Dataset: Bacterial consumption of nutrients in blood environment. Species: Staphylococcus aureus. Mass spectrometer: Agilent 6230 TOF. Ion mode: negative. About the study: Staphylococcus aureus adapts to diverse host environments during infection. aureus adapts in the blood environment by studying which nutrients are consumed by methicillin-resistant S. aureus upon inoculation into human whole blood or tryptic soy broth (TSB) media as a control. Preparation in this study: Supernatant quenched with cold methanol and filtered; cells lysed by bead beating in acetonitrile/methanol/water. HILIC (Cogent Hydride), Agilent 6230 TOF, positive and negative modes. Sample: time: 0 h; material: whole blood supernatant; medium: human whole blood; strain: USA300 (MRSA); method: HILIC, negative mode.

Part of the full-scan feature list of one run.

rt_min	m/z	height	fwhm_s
13.39	206.966	8.5e3	8
13.39	362.909	7.6e3	9
13.39	258.930	7.2e3	7
13.40	1038.001	8.5e3	12
13.42	392.892	8.2e3	7
13.45	466.869	6.1e3	21
13.47	258.926	8.0e3	6
13.49	175.969	7.1e3	36
13.52	128.966	1.8e4	78
13.52	446.889	6.2e3	31
13.54	111.860	1.4e4	12
13.55	482.869	7.0e3	10
13.57	216.946	8.9e3	29
13.57	206.962	7.3e3	17
13.57	524.841	6.8e3	179
13.60	388.884	6.9e3	35
13.62	1038.020	8.8e3	9
13.64	205.960	7.1e3	88
13.65	262.923	7.6e3	35
13.65	294.947	6.9e3	8
13.67	111.864	1.5e4	7
13.67	235.033	8.1e3	45
13.67	198.963	8.1e3	27
13.67	326.910	7.7e3	7
13.69	235.951	6.7e3	6
13.70	196.950	1.1e4	118
13.70	1037.989	8.6e3	8
13.70	508.862	7.2e3	19
13.72	362.913	8.3e3	17
13.74	90.128	1.8e4	15
13.74	446.897	7.0e3	12
13.75	186.970	6.4e3	19
13.77	111.858	1.4e4	9
13.77	482.864	8.3e3	18
13.77	281.005	6.6e3	10
13.77	322.914	6.2e3	33
13.79	213.016	8.7e3	17
13.80	288.940	2.1e4	21
13.80	209.972	1.9e4	170
13.80	211.969	1.5e4	93
